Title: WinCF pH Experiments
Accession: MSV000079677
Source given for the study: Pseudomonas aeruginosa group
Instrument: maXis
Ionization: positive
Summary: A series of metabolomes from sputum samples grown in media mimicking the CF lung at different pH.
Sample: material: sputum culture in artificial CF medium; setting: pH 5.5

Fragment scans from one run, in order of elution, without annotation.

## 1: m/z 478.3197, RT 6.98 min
<peaks>
63.9012, 14
112.1091, 11
113.1174, 16
141.1553, 13
149.1368, 11
162.0084, 11
164.9259, 13
173.0781, 12
177.1129, 11
184.0760, 10
185.0378, 13
194.9276, 10
196.1423, 13
339.2156, 12
362.2861, 12
387.3234, 12
421.2527, 13
478.3157, 100
</peaks>

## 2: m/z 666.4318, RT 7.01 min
<peaks>
111.1264, 9
119.0817, 12
184.0727, 100
191.0672, 10
240.1567, 11
252.2670, 11
262.1458, 12
311.2641, 9
321.2323, 10
322.1343, 9
322.2734, 13
340.8688, 10
367.2899, 11
401.2839, 11
478.3213, 13
504.2699, 11
570.3015, 10
663.5275, 10
</peaks>

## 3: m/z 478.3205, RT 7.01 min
<peaks>
111.0803, 12
123.1174, 11
124.0875, 10
133.0841, 10
134.9988, 10
147.1162, 10
148.1330, 15
151.0943, 10
160.0259, 10
199.0931, 10
226.8989, 9
240.0212, 10
296.3293, 10
298.2589, 10
321.2337, 17
339.1351, 10
423.2992, 11
478.3206, 100
</peaks>

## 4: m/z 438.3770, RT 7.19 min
<peaks>
95.0853, 13
96.0835, 12
98.9828, 20
109.1031, 13
133.0850, 100
142.0755, 11
151.0999, 17
155.0066, 10
162.0211, 11
177.0282, 11
177.1098, 20
184.0657, 11
190.1040, 11
239.1457, 11
337.2050, 16
341.3092, 18
344.2165, 11
404.3158, 11
</peaks>

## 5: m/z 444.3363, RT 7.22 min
<peaks>
115.0900, 22
145.1340, 22
149.1339, 20
151.1433, 20
153.0505, 18
159.0268, 18
220.2534, 19
231.0861, 18
243.2007, 20
244.1595, 22
247.1128, 20
283.2050, 19
301.1669, 19
364.2981, 19
373.3761, 23
399.2996, 19
442.2791, 23
444.3357, 100
</peaks>

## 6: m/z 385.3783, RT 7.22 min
<peaks>
105.0677, 10
107.0451, 14
119.0883, 13
123.0843, 12
133.0635, 11
133.1002, 24
139.1130, 9
205.1605, 10
282.2825, 12
295.0340, 10
295.3482, 14
296.2986, 11
310.3041, 10
315.9531, 12
324.3237, 100
325.3283, 18
326.3303, 23
360.7745, 13
</peaks>

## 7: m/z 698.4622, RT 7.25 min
<peaks>
97.9297, 7
108.0469, 8
133.0886, 11
184.0719, 100
184.1032, 6
185.0764, 12
222.0857, 15
239.1937, 6
247.1660, 6
282.1056, 6
324.0031, 6
339.2814, 6
341.1218, 6
354.1271, 14
550.3493, 8
569.3439, 6
664.4473, 13
665.4681, 8
</peaks>

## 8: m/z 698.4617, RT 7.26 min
<peaks>
133.0820, 11
184.0723, 100
185.0757, 17
203.1357, 8
277.1795, 8
310.1818, 7
336.2535, 9
337.2785, 8
341.2069, 8
354.1417, 7
373.1767, 7
397.1856, 7
410.2026, 7
414.2774, 7
441.2057, 8
550.3412, 8
559.5021, 7
664.4563, 13
</peaks>

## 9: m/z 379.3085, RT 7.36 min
<peaks>
117.1075, 11
121.1010, 8
125.0882, 11
134.9988, 8
135.1143, 9
137.1366, 11
143.1223, 7
152.0635, 7
152.1518, 7
162.9942, 9
165.0409, 7
189.0395, 9
193.1253, 10
209.1161, 9
286.1395, 8
334.3241, 8
338.3121, 7
379.3091, 100
</peaks>

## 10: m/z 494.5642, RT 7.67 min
<peaks>
107.0882, 11
133.0861, 11
140.0640, 10
169.1959, 16
196.0783, 11
226.2616, 10
247.2471, 12
249.1417, 12
261.0046, 13
265.1993, 13
270.3156, 13
281.3214, 12
337.9684, 11
388.3178, 11
440.4498, 11
448.3444, 12
491.4787, 13
494.5640, 100
</peaks>

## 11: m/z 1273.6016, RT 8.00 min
<peaks>
60.9598, 11
332.2590, 11
411.3568, 11
479.3952, 13
512.1880, 10
581.2311, 12
633.4285, 12
637.3049, 100
637.3724, 18
638.3055, 69
638.3719, 11
639.3160, 20
653.6108, 11
655.3143, 11
780.5475, 11
802.7071, 11
1058.1132, 11
1117.1597, 11
</peaks>

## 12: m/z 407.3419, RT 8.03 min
<peaks>
115.0772, 6
121.0880, 6
162.1756, 5
165.1304, 5
167.0671, 5
182.0837, 5
184.0732, 26
188.0679, 6
195.0888, 6
258.7776, 6
264.2641, 6
293.2545, 6
337.2110, 8
349.2099, 6
361.1863, 6
392.1860, 5
394.3304, 5
407.3401, 100
</peaks>

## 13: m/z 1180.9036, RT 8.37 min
<peaks>
184.0703, 28
721.4934, 11
722.5468, 13
756.5406, 12
760.5676, 11
765.5722, 16
778.5374, 22
779.5389, 24
780.5521, 100
781.5565, 62
782.5618, 63
782.6614, 19
783.5648, 25
784.5710, 11
788.6105, 11
798.5286, 11
806.5748, 11
851.6972, 12
</peaks>

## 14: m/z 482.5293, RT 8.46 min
<peaks>
101.0583, 20
133.0842, 17
137.1297, 16
142.0330, 18
174.0840, 20
179.1000, 17
214.9347, 22
247.2447, 18
255.2829, 26
258.2820, 33
281.7452, 17
310.3122, 16
333.3256, 17
383.3439, 22
463.4067, 17
464.5302, 29
480.5503, 43
482.5284, 100
</peaks>

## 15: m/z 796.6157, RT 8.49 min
<peaks>
105.8657, 5
115.8716, 5
133.1275, 5
146.9787, 6
162.9534, 6
184.0721, 100
184.1060, 5
185.0747, 11
341.3017, 11
401.2676, 4
614.4659, 4
652.5372, 13
653.5416, 6
737.4714, 5
738.4548, 6
794.5109, 4
794.5853, 5
796.6250, 6
</peaks>

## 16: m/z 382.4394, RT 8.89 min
<peaks>
121.0638, 7
124.1185, 8
145.1004, 6
149.0950, 7
149.1265, 6
158.1930, 8
161.1342, 7
165.1736, 10
186.2185, 7
187.1447, 12
245.2134, 6
262.1844, 7
266.2814, 6
271.3263, 6
274.2614, 6
335.3314, 7
362.3390, 7
382.4404, 100
</peaks>

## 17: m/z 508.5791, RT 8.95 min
<peaks>
138.0552, 8
149.0198, 10
174.0917, 12
174.1572, 12
178.1169, 10
223.2013, 12
226.2527, 9
254.2790, 9
258.2725, 11
268.2964, 13
282.3091, 8
329.3127, 8
364.2032, 8
403.1497, 11
443.3623, 11
448.3402, 8
450.1227, 10
508.5791, 100
</peaks>

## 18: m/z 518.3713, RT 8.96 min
<peaks>
107.0882, 23
119.0883, 22
120.9654, 19
123.1218, 18
126.1396, 23
141.9902, 22
218.0757, 18
270.3156, 33
293.2067, 18
305.1309, 20
361.1877, 100
361.2729, 32
362.2014, 31
375.2873, 18
417.2556, 82
473.3151, 30
475.3404, 23
500.3184, 18
</peaks>

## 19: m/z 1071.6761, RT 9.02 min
<peaks>
184.0750, 8
429.0850, 7
446.3683, 11
447.3455, 18
448.3466, 11
448.5251, 7
449.3190, 8
450.3482, 8
451.3753, 100
452.0345, 7
452.3745, 44
452.4841, 11
453.3850, 9
454.4940, 23
455.5002, 18
643.2915, 93
644.2925, 51
645.2906, 9
</peaks>

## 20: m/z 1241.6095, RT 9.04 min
<peaks>
507.9899, 9
520.5029, 9
565.2502, 11
605.6005, 11
621.3103, 100
621.6034, 11
622.3123, 30
623.2362, 10
623.3123, 27
759.5988, 10
760.5906, 10
761.5855, 14
796.5682, 9
805.5697, 10
807.5738, 9
810.5939, 10
811.6047, 12
854.6743, 9
</peaks>

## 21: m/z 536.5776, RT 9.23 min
<peaks>
145.0984, 4
181.1598, 4
237.1051, 5
240.2682, 5
256.2645, 4
264.2694, 7
265.2730, 5
271.3139, 7
282.2763, 5
282.3107, 10
283.3092, 4
284.2971, 8
327.1671, 4
332.9378, 5
382.3488, 4
419.3221, 4
449.0528, 5
536.5765, 100
</peaks>

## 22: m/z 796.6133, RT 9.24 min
<peaks>
95.0888, 7
161.0993, 3
164.0112, 3
184.0728, 100
184.0968, 4
185.0742, 7
247.2415, 3
333.1083, 3
494.5720, 3
598.0267, 4
651.5288, 12
652.5417, 15
653.5463, 14
654.5445, 5
655.5762, 6
656.5990, 4
794.5596, 4
794.6216, 5
</peaks>

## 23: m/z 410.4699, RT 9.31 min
<peaks>
65.9528, 9
100.0755, 7
132.0999, 8
177.1605, 7
178.0744, 7
184.0704, 16
185.0784, 8
186.2152, 8
191.1057, 8
203.0277, 9
235.0308, 8
251.1537, 8
264.2667, 16
298.3412, 7
352.3553, 11
378.3432, 9
408.4527, 10
410.4693, 100
</peaks>

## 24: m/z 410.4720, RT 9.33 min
<peaks>
95.0868, 8
109.1034, 7
113.0987, 7
121.1013, 7
126.0953, 6
156.1376, 7
181.1009, 7
184.0744, 8
185.0735, 6
194.1851, 6
214.2490, 6
221.1841, 6
235.0467, 6
280.9121, 9
334.2194, 5
352.3563, 6
379.2998, 5
410.4716, 100
</peaks>

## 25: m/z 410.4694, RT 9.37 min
<peaks>
135.1142, 6
146.0957, 7
167.0592, 7
184.0694, 21
185.0810, 6
186.2244, 6
212.2372, 6
221.2278, 5
241.1125, 5
264.0738, 5
264.2626, 9
265.2736, 5
278.9557, 5
352.3717, 5
365.3647, 5
394.0023, 7
399.3112, 5
410.4680, 100
</peaks>

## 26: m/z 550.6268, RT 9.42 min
<peaks>
45.0629, 8
158.0955, 12
163.1438, 8
166.0894, 9
169.1880, 9
185.1297, 13
264.2693, 8
275.2761, 8
282.3137, 13
283.3222, 8
310.3458, 8
366.3379, 8
390.2157, 9
501.3857, 9
514.8860, 8
519.0439, 8
535.5469, 10
550.6251, 100
</peaks>

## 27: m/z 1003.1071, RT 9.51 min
<peaks>
184.0716, 9
281.2520, 9
421.6986, 9
444.4146, 9
482.5222, 9
483.5377, 9
483.9952, 9
494.5654, 17
521.3443, 10
522.3478, 10
522.5958, 100
522.7362, 9
523.6009, 42
524.6016, 14
528.5291, 9
622.4896, 9
659.1177, 12
878.0453, 9
</peaks>

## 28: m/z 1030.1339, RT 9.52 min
<peaks>
165.0975, 8
404.1211, 8
410.9509, 7
482.5444, 6
487.3113, 6
494.5649, 100
495.5705, 61
496.5633, 13
522.5983, 11
603.4787, 8
606.5296, 6
645.5473, 6
649.5383, 6
672.5922, 6
805.5504, 6
824.5953, 7
828.5957, 6
867.5571, 6
</peaks>

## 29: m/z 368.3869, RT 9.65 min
<peaks>
97.1044, 16
115.0519, 16
134.1023, 14
135.1170, 14
144.1379, 52
161.0616, 15
175.1455, 18
213.1177, 14
230.8088, 16
256.2579, 28
264.2684, 13
282.3167, 14
284.3376, 14
290.6807, 12
308.3298, 12
317.9286, 13
324.3245, 22
368.3882, 100
</peaks>

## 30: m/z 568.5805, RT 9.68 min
<peaks>
98.9852, 12
125.1330, 12
131.0857, 10
133.0685, 14
149.0567, 11
151.1804, 12
161.1399, 13
175.1482, 11
221.2198, 13
254.2830, 11
264.2688, 16
282.3120, 13
283.2628, 24
350.1215, 11
425.3964, 19
427.4250, 11
521.5927, 17
568.5813, 100
</peaks>

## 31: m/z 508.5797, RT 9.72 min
<peaks>
111.1161, 7
124.0835, 7
242.2828, 14
270.3129, 7
308.3278, 12
309.3338, 7
392.8521, 9
396.3703, 8
404.3008, 7
421.3271, 10
449.3139, 10
450.3383, 10
460.3698, 9
465.4291, 7
469.3374, 7
474.5519, 7
506.5650, 11
508.5785, 100
</peaks>

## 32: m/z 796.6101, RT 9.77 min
<peaks>
145.1030, 6
164.0093, 7
184.0725, 100
185.0788, 9
246.0205, 6
264.2671, 29
282.2793, 13
494.5677, 10
495.5659, 7
602.5828, 22
620.6025, 17
621.5876, 7
738.5468, 9
739.5404, 8
782.5680, 8
782.6531, 10
783.5575, 7
796.6024, 10
</peaks>

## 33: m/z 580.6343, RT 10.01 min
<peaks>
178.1700, 12
226.0464, 13
244.2153, 12
254.2824, 58
255.2825, 26
282.3130, 100
283.3189, 15
375.2026, 11
380.4263, 16
425.1866, 11
464.5083, 14
492.5476, 25
493.5590, 12
494.5639, 18
521.5790, 12
536.5756, 58
578.6161, 24
578.6607, 15
</peaks>

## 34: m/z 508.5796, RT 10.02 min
<peaks>
54.0141, 4
126.0861, 3
130.1606, 3
151.1554, 3
194.1486, 3
254.2830, 9
270.3130, 4
308.3268, 7
333.2853, 3
368.3452, 3
448.3485, 4
468.4305, 3
481.3780, 3
492.5477, 8
492.5828, 5
493.5451, 4
506.5602, 13
508.5789, 100
</peaks>

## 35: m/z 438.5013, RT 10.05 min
<peaks>
112.1199, 9
127.1083, 8
133.1026, 9
151.1092, 7
167.1031, 8
169.1211, 9
186.2162, 7
210.1821, 8
213.1028, 7
214.2499, 14
270.3258, 8
286.3113, 9
323.3310, 7
394.4135, 7
432.3655, 7
435.0149, 7
436.4828, 23
438.5031, 100
</peaks>

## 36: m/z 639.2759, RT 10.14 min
<peaks>
89.8614, 13
147.1158, 21
213.1637, 21
215.1420, 20
223.0513, 22
244.1892, 14
264.2693, 47
271.2072, 34
279.1124, 100
280.1140, 27
296.3298, 13
310.3514, 14
311.3173, 14
335.1740, 23
336.1828, 18
497.2751, 25
636.6100, 14
639.2815, 14
</peaks>

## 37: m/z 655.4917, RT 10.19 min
<peaks>
111.1161, 12
148.0849, 12
179.0708, 22
189.0534, 18
192.1351, 13
207.0585, 17
211.9842, 15
225.0747, 100
226.0802, 15
229.8099, 12
243.2103, 14
378.2975, 12
425.4948, 12
459.3892, 14
635.6607, 13
636.5882, 13
638.6028, 15
655.4917, 72
</peaks>

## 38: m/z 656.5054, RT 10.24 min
<peaks>
106.0869, 7
124.0867, 11
125.0838, 6
179.0654, 11
207.0647, 13
207.1070, 6
225.0750, 100
225.1271, 7
226.0785, 10
243.0859, 21
244.0851, 10
264.1207, 8
265.1324, 7
265.2546, 11
282.2750, 12
317.2096, 8
596.7628, 6
638.6136, 7
</peaks>

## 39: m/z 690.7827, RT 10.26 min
<peaks>
166.0937, 20
198.0627, 21
243.2352, 19
279.1590, 20
298.1050, 21
379.3190, 20
407.3227, 20
438.5060, 30
439.4875, 19
464.5375, 20
482.5458, 30
549.4832, 52
550.4992, 31
551.5259, 22
624.0921, 25
687.4816, 25
688.6701, 62
690.7802, 100
</peaks>

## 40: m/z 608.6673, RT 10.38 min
<peaks>
137.1365, 13
147.1162, 18
192.1816, 13
246.8409, 18
254.2852, 32
260.2889, 13
268.2954, 35
269.2088, 14
269.2999, 17
276.2731, 14
282.3126, 100
283.3157, 35
284.2912, 21
340.3515, 13
520.5694, 26
605.4760, 18
606.5593, 13
606.5950, 14
</peaks>

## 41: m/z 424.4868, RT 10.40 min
<peaks>
95.0848, 9
101.0603, 8
163.1441, 8
180.1657, 11
200.1072, 7
205.1920, 9
233.9810, 8
242.2842, 8
255.2247, 8
267.2331, 8
275.1151, 8
284.3001, 8
285.3233, 7
343.1963, 8
345.2135, 10
382.6827, 8
409.4487, 9
424.4875, 100
</peaks>

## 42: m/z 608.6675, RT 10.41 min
<peaks>
193.1973, 10
209.1977, 12
240.2692, 12
268.2925, 14
281.0584, 10
282.3128, 100
283.3188, 21
293.1798, 11
324.3634, 10
342.2174, 11
479.0265, 10
506.5656, 11
510.5706, 10
520.5822, 19
590.6312, 12
606.4077, 11
606.5575, 19
606.6923, 23
</peaks>

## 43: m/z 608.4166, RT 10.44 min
<peaks>
166.0915, 8
264.2734, 8
282.3109, 20
283.3043, 7
286.3066, 7
313.2688, 7
338.9657, 8
371.3609, 9
468.4893, 8
520.5723, 9
588.8907, 9
590.6118, 7
591.5925, 9
591.6675, 8
593.5046, 7
606.4658, 9
606.6958, 9
608.4152, 100
</peaks>

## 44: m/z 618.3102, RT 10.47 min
<peaks>
119.0882, 5
124.0866, 6
247.2345, 5
254.2979, 5
264.2664, 7
284.2984, 6
315.0529, 12
317.0578, 18
333.0660, 61
334.0647, 6
335.0631, 14
399.7165, 5
521.2222, 100
522.2305, 12
523.2214, 48
524.2267, 8
535.4615, 5
616.5634, 5
</peaks>

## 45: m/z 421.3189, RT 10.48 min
<peaks>
95.0866, 10
135.1142, 11
137.1319, 10
149.1314, 12
151.1481, 11
158.9730, 14
172.2032, 14
217.1022, 12
221.0497, 14
254.1774, 11
282.1854, 11
301.2081, 10
320.3279, 13
327.1483, 10
330.3126, 11
376.1580, 10
403.3611, 12
421.3193, 100
</peaks>

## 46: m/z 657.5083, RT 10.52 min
<peaks>
103.1231, 14
165.1001, 12
167.1060, 14
240.2715, 12
253.1873, 10
266.2693, 12
276.1584, 11
279.2290, 12
287.2880, 11
287.3225, 11
309.2204, 11
313.2708, 11
339.2914, 13
341.3067, 12
367.3406, 10
438.4987, 19
655.5074, 11
657.5064, 100
</peaks>

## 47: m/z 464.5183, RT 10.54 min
<peaks>
127.1461, 19
182.1859, 17
213.8988, 18
214.2513, 37
228.2338, 21
242.2491, 26
242.2798, 29
256.2599, 23
257.2614, 22
270.3299, 19
283.1052, 22
295.1882, 17
308.2926, 19
418.4068, 18
449.2676, 21
462.4555, 20
462.5096, 30
464.5173, 100
</peaks>

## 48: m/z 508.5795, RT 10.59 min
<peaks>
104.9766, 10
109.0594, 9
112.1112, 9
137.1356, 11
151.1479, 9
155.1377, 10
239.1103, 9
242.2835, 10
250.2497, 16
256.2577, 9
257.2606, 9
264.2578, 14
265.2637, 10
282.3147, 10
420.2982, 11
447.3062, 12
506.5172, 15
508.5780, 100
</peaks>

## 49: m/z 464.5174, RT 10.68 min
<peaks>
164.0770, 11
186.1292, 13
197.1347, 11
200.1210, 10
242.2840, 9
256.2639, 9
270.3058, 10
277.2885, 10
283.3120, 12
303.1951, 12
315.2044, 11
338.1256, 12
393.1666, 11
411.9619, 13
422.4736, 11
462.3493, 18
462.5510, 12
464.5188, 100
</peaks>

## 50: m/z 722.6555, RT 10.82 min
<peaks>
102.1278, 13
135.1094, 13
184.0717, 19
190.1338, 15
273.1855, 14
439.5006, 19
454.5053, 25
551.5031, 13
578.5187, 24
605.5571, 19
627.5244, 19
659.6200, 25
666.4750, 52
718.8132, 16
719.8195, 20
720.6317, 19
720.8179, 17
722.6594, 100
</peaks>

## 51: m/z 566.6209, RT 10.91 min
<peaks>
111.1118, 16
226.2547, 14
254.2853, 24
264.2644, 29
268.2950, 14
280.2956, 13
282.2697, 17
282.3145, 100
283.3177, 25
492.5492, 19
510.5638, 27
512.5665, 15
520.5758, 33
522.5671, 16
523.5637, 15
564.5182, 34
564.5801, 14
566.6230, 22
</peaks>

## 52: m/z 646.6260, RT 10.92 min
<peaks>
121.0901, 9
123.0866, 8
124.0588, 7
124.0872, 9
133.0865, 12
152.0856, 7
153.0579, 7
251.0437, 7
252.2695, 11
264.2668, 100
266.2655, 7
282.2761, 21
282.3120, 12
292.2945, 10
336.3553, 7
438.4999, 7
537.5062, 7
646.6260, 20
</peaks>

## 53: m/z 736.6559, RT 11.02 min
<peaks>
120.9843, 8
164.0324, 15
184.1013, 100
285.2802, 7
439.3469, 7
459.3153, 7
478.3873, 7
495.3534, 7
497.4164, 7
551.4118, 11
552.4171, 8
566.9394, 7
599.5975, 8
607.4835, 14
608.5337, 7
663.5601, 18
672.7315, 11
733.6022, 7
</peaks>

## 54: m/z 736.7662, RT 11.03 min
<peaks>
104.0326, 6
133.1263, 10
164.0577, 9
177.1700, 7
184.1274, 100
185.1354, 7
262.2521, 9
269.3111, 6
407.3319, 6
495.4147, 6
523.8120, 7
551.4834, 6
551.5149, 10
608.5688, 7
609.5908, 10
663.6588, 10
664.6600, 10
695.6569, 8
</peaks>

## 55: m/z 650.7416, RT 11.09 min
<peaks>
83.1009, 6
178.1363, 5
252.3057, 18
253.3076, 10
264.3064, 100
264.7125, 5
264.8904, 5
265.3115, 20
282.3177, 13
282.3539, 12
283.3268, 5
284.3365, 7
340.4062, 4
522.6851, 5
632.7399, 5
647.7341, 10
648.6594, 5
648.7108, 13
</peaks>

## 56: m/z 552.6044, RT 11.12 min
<peaks>
254.2841, 47
255.2884, 10
256.2628, 9
264.2572, 8
266.2806, 10
268.3005, 8
270.2800, 26
282.3158, 47
283.3203, 10
311.2936, 16
464.5169, 14
465.5310, 8
492.5461, 16
506.5664, 8
520.5739, 11
532.5413, 9
550.6287, 100
550.6954, 7
</peaks>

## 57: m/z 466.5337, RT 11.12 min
<peaks>
109.0972, 4
112.1242, 4
144.1446, 4
214.2548, 6
226.2532, 4
240.2689, 5
243.2924, 4
254.2816, 6
258.2795, 5
268.1832, 5
268.2977, 5
300.0096, 4
413.2631, 5
427.3382, 5
450.5001, 8
464.4736, 4
464.5225, 51
466.5328, 100
</peaks>

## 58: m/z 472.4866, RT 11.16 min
<peaks>
121.1033, 19
132.1039, 25
178.0933, 14
189.1271, 17
189.1691, 28
197.1935, 18
238.2234, 18
268.2968, 17
270.9405, 16
400.3453, 16
427.3253, 19
429.3659, 17
430.9201, 15
469.5143, 15
470.3747, 34
470.4399, 22
470.5225, 15
472.4833, 100
</peaks>

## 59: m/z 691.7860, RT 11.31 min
<peaks>
114.0877, 18
123.1129, 17
208.1206, 20
242.2900, 20
368.3612, 18
439.3866, 18
466.5400, 42
467.5302, 25
471.1664, 20
482.5312, 30
538.5845, 19
549.4824, 23
688.6143, 31
688.6596, 24
688.7810, 19
689.6303, 23
689.6848, 25
691.7860, 100
</peaks>

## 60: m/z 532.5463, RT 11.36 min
<peaks>
113.1304, 13
179.1056, 12
183.0966, 13
187.0364, 16
252.2644, 13
268.2970, 15
271.3270, 16
349.3665, 15
419.1634, 12
419.2407, 12
439.2544, 12
443.1248, 15
517.5251, 12
529.4680, 15
529.5538, 42
530.4467, 15
530.5632, 25
532.5435, 100
</peaks>

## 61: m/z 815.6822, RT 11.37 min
<peaks>
153.0729, 11
184.0724, 79
185.0769, 11
198.2195, 11
207.9950, 11
219.0930, 11
247.2423, 11
264.2669, 100
265.2715, 45
352.3508, 15
370.3666, 39
616.6015, 61
617.6069, 57
634.6137, 39
635.6110, 32
796.6631, 28
798.6773, 17
812.6437, 12
</peaks>

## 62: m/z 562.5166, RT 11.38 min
<peaks>
101.0642, 11
121.1000, 10
124.0873, 27
127.1418, 11
140.1393, 12
237.1474, 13
239.8642, 11
255.2942, 11
264.2637, 11
282.3119, 20
283.2918, 15
284.2854, 11
309.3313, 13
520.5807, 15
546.5997, 16
548.5859, 10
560.6775, 13
562.5168, 100
</peaks>

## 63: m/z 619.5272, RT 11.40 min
<peaks>
45.9479, 16
108.0739, 14
133.0886, 38
151.0921, 15
167.0878, 14
177.1211, 14
215.7895, 15
239.1491, 34
254.2859, 35
264.2661, 40
282.3170, 29
320.3001, 17
408.4438, 15
467.7303, 17
562.5153, 13
563.5189, 15
617.5888, 14
619.5273, 100
</peaks>

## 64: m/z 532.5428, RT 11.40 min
<peaks>
119.0863, 10
237.2488, 12
242.2585, 12
264.2693, 18
264.3167, 10
267.1227, 11
268.3098, 10
276.2439, 19
292.2650, 12
296.3127, 14
338.3747, 15
366.3768, 12
445.4372, 12
487.4424, 16
513.5281, 10
515.4421, 10
529.5485, 17
532.5433, 100
</peaks>

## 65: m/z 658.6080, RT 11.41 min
<peaks>
120.0622, 17
124.0833, 15
131.1241, 23
161.1547, 20
162.0720, 21
164.0136, 17
262.2571, 22
270.1494, 24
279.2186, 19
282.2861, 16
283.2722, 15
313.2668, 17
335.2156, 16
574.7780, 18
610.5057, 20
656.6193, 15
656.6647, 16
658.6086, 100
</peaks>

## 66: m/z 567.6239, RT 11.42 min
<peaks>
212.9258, 8
226.2554, 12
240.2610, 8
254.2792, 11
268.3024, 11
270.3210, 8
282.2818, 8
282.3147, 100
283.3197, 17
284.3043, 12
296.3312, 10
492.5458, 12
496.5692, 11
510.5618, 27
511.5686, 9
520.5811, 14
522.5718, 8
564.6255, 8
</peaks>

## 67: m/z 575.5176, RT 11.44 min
<peaks>
179.1346, 12
221.1868, 15
254.2792, 27
256.2662, 23
282.2760, 21
283.2788, 13
301.2257, 16
305.2861, 12
339.3040, 14
385.0856, 12
457.1890, 14
462.4873, 12
464.5457, 13
491.4044, 14
497.8012, 13
572.5370, 15
572.6639, 15
575.5232, 100
</peaks>

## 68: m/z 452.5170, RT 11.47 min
<peaks>
65.9447, 1
110.1040, 1
111.0885, 1
150.1038, 1
184.1998, 1
190.9681, 1
198.1824, 1
216.2330, 1
228.2646, 2
240.7514, 1
242.2802, 4
243.2889, 1
256.3046, 2
440.5370, 1
450.3218, 2
450.4635, 2
450.5057, 1
452.5164, 100
</peaks>

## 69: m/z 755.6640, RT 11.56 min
<peaks>
135.0705, 10
146.9822, 17
165.1534, 8
184.0735, 100
185.0788, 8
466.5388, 9
495.5950, 8
571.4515, 9
572.4843, 8
573.4728, 12
619.5240, 14
620.5287, 10
688.6033, 20
689.6279, 11
695.4551, 17
698.4962, 12
752.5063, 8
752.8123, 9
</peaks>

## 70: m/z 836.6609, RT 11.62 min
<peaks>
131.0789, 10
192.0750, 11
216.0735, 12
226.9478, 10
240.1147, 12
244.0890, 12
267.1137, 14
301.0232, 11
466.5325, 46
467.5284, 14
482.5345, 11
497.5455, 16
533.4971, 10
619.5186, 11
832.7794, 11
834.5815, 11
834.6714, 11
836.6635, 100
</peaks>

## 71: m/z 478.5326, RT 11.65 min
<peaks>
123.1197, 40
165.1586, 22
170.8445, 24
210.8050, 21
226.2547, 79
228.2697, 45
240.2640, 28
254.2830, 54
256.2653, 40
256.3020, 22
258.2795, 61
282.3112, 36
324.3612, 22
364.3478, 25
464.5250, 42
476.3373, 31
476.4783, 40
478.5331, 100
</peaks>

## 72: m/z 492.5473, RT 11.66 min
<peaks>
110.1018, 4
111.0927, 5
124.0851, 5
136.0909, 5
226.2528, 4
228.2360, 4
240.2674, 7
242.2844, 16
243.2839, 11
244.2615, 5
254.2772, 11
266.2779, 5
268.2944, 8
270.3131, 9
382.1918, 6
476.5138, 4
490.5293, 18
492.5476, 100
</peaks>

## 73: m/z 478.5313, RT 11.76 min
<peaks>
131.0901, 18
165.1589, 21
226.2491, 27
242.2841, 42
254.2820, 63
256.2646, 28
256.3035, 26
258.2791, 63
266.2596, 20
282.3202, 28
296.3336, 21
381.0907, 18
436.3059, 20
464.5183, 61
464.5681, 29
475.4925, 18
476.4654, 23
478.5342, 100
</peaks>

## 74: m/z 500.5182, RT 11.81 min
<peaks>
134.0697, 10
148.1088, 9
190.0081, 11
223.1954, 9
226.2485, 12
229.1201, 10
242.2870, 10
262.0815, 11
263.2348, 11
278.1464, 13
283.3153, 10
284.2898, 12
286.2975, 10
375.3259, 10
486.4109, 10
496.5266, 12
497.5471, 22
500.5164, 100
</peaks>
